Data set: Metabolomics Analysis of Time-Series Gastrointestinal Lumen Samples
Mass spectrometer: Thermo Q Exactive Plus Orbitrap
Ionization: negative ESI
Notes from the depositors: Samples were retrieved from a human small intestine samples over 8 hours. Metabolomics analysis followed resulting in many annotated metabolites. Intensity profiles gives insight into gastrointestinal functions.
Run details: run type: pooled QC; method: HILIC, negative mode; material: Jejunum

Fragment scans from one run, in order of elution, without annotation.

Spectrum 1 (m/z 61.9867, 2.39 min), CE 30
(61.9867 100)

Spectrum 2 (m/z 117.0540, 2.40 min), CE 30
(71.0486 66) / (78.9387 9) / (99.9241 100) / (117.0540 64)

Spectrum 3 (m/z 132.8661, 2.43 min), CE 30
(70.9960 1) / (96.9778 1) / (104.0645 1) / (132.8661 100)

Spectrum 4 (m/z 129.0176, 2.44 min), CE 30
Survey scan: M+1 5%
(52.4176 82) / (67.0174 100) / (85.0279 86) / (126.4701 76)

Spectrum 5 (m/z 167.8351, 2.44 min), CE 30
(95.0570 1) / (132.8661 100) / (167.8351 23)

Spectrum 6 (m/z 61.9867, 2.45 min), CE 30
(61.9867 100)

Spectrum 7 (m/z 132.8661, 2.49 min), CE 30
(68.5723 1) / (132.8661 100)

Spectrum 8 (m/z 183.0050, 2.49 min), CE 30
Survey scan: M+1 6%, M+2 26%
(85.0829 47) / (112.9840 100)

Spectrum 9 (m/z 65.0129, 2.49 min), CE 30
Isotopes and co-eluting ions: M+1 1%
(54.0496 1) / (65.0129 100)

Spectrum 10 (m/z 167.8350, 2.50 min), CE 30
(80.0490 2) / (124.0390 2) / (132.8661 100) / (167.8352 22)

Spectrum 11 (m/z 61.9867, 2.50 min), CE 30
(61.9867 100)

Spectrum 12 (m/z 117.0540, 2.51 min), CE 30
(71.0486 81) / (99.9240 100) / (117.0537 39)
